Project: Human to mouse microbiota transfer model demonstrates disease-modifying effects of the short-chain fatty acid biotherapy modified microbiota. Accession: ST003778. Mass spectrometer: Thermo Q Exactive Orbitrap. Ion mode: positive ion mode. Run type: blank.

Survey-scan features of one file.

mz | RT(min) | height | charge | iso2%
340.4256 | 7.35 | 7.4e4 | - | -
372.2500 | 7.37 | 1.8e5 | - | -
195.0659 | 7.37 | 9.1e4 | - | -
190.0504 | 7.37 | 8.0e4 | - | -
288.1086 | 7.37 | 7.7e4 | - | -
144.1023 | 7.38 | 9.2e4 | - | -
90.0551 | 7.38 | 8.0e4 | - | -
456.3527 | 7.40 | 1.6e5 | - | -
182.1658 | 7.40 | 1.4e5 | - | -
116.1072 | 7.40 | 1.0e5 | - | -
310.2010 | 7.40 | 8.7e4 | - | -
208.9393 | 7.40 | 8.0e4 | - | -
698.5442 | 7.42 | 9.1e4 | - | -
389.8134 | 7.42 | 9.1e4 | - | -
340.3154 | 7.43 | 1.3e5 | - | -
243.1707 | 7.43 | 7.9e4 | - | -
340.3284 | 7.45 | 2.0e5 | - | -
212.1289 | 7.45 | 1.7e5 | - | -
340.1799 | 7.45 | 1.6e5 | - | -
227.0862 | 7.45 | 9.2e4 | - | -
216.1238 | 7.45 | 8.5e4 | - | -
128.0821 | 7.46 | 2.0e5 | - | -
154.0978 | 7.46 | 1.8e5 | - | -
124.0872 | 7.46 | 1.7e5 | - | -
158.0925 | 7.46 | 1.7e5 | - | -
168.1136 | 7.46 | 1.4e5 | - | -
212.0748 | 7.46 | 1.3e5 | - | -
224.1136 | 7.46 | 1.2e5 | - | -
195.0884 | 7.46 | 1.2e5 | - | -
204.0880 | 7.46 | 1.1e5 | - | -
182.1029 | 7.46 | 9.5e4 | - | -
340.7192 | 7.46 | 9.5e4 | - | -
248.1136 | 7.46 | 8.8e4 | - | -
159.1130 | 7.46 | 8.6e4 | - | -
272.2589 | 7.46 | 8.0e4 | - | -
103.0868 | 7.46 | 7.9e4 | - | -
126.1029 | 7.46 | 7.8e4 | - | -
206.1030 | 7.46 | 7.6e4 | - | -
114.0664 | 7.48 | 1.9e5 | - | -
201.1126 | 7.48 | 8.6e4 | - | -
183.0656 | 7.49 | 1.0e5 | - | -
198.1494 | 7.49 | 7.9e4 | - | -
348.7739 | 7.51 | 1.8e5 | - | -
186.1129 | 7.51 | 9.1e4 | - | -
212.1399 | 7.51 | 8.9e4 | - | -
302.5659 | 7.51 | 7.4e4 | - | -
309.1574 | 7.53 | 1.3e5 | - | -
259.1673 | 7.53 | 9.4e4 | - | -
187.1448 | 7.53 | 8.0e4 | - | -
306.1675 | 7.54 | 9.4e4 | - | -
244.1297 | 7.54 | 9.0e4 | - | -
187.0971 | 7.54 | 7.5e4 | - | -
166.0887 | 7.56 | 1.5e5 | - | -
246.0978 | 7.56 | 8.3e4 | - | -
294.2058 | 7.56 | 7.8e4 | - | -
304.1769 | 7.56 | 7.5e4 | - | -
180.1025 | 7.57 | 1.7e5 | - | -
340.2039 | 7.57 | 1.6e5 | - | -
362.0234 | 7.57 | 1.2e5 | - | -
453.4501 | 7.57 | 1.1e5 | - | -
174.1605 | 7.57 | 9.9e4 | - | -
212.0682 | 7.57 | 9.4e4 | - | -
174.0768 | 7.57 | 7.6e4 | - | -
294.2190 | 7.59 | 9.0e4 | - | -
236.0921 | 7.59 | 9.0e4 | - | -
288.0934 | 7.59 | 7.4e4 | - | -
453.3972 | 7.61 | 9.2e4 | - | -
208.1191 | 7.62 | 8.4e4 | - | -
225.1236 | 7.62 | 8.3e4 | - | -
340.3398 | 7.64 | 9.3e4 | - | -
370.2340 | 7.64 | 9.1e4 | - | -
357.2830 | 7.64 | 8.7e4 | - | -
221.1736 | 7.64 | 8.5e4 | - | -
252.9167 | 7.64 | 8.1e4 | - | -
130.1230 | 7.64 | 7.7e4 | - | -
117.0661 | 7.65 | 1.1e5 | - | -
141.0661 | 7.65 | 1.1e5 | - | -
226.1300 | 7.65 | 1.0e5 | - | -
215.1140 | 7.65 | 9.4e4 | - | -
126.0664 | 7.65 | 9.0e4 | - | -
231.1344 | 7.65 | 9.0e4 | - | -
188.1763 | 7.65 | 7.9e4 | - | -
215.1037 | 7.65 | 7.4e4 | - | -
157.0976 | 7.67 | 1.2e5 | - | -
542.8570 | 7.67 | 8.6e4 | - | -
216.1600 | 7.67 | 8.5e4 | - | -
340.0428 | 7.67 | 8.4e4 | - | -
340.1908 | 7.69 | 1.7e5 | - | -
214.1296 | 7.69 | 9.0e4 | - | -
168.1135 | 7.69 | 8.7e4 | - | -
453.2391 | 7.69 | 8.4e4 | - | -
453.2781 | 7.70 | 1.7e5 | - | -
212.0744 | 7.70 | 1.7e5 | - | -
250.1892 | 7.70 | 9.2e4 | - | -
209.0692 | 7.70 | 7.4e4 | - | -
138.6171 | 7.72 | 9.5e4 | - | -
480.8213 | 7.72 | 8.4e4 | - | -
212.1760 | 7.72 | 7.5e4 | - | -
616.4278 | 7.73 | 1.1e5 | - | -
105.0739 | 7.73 | 1.1e5 | - | -
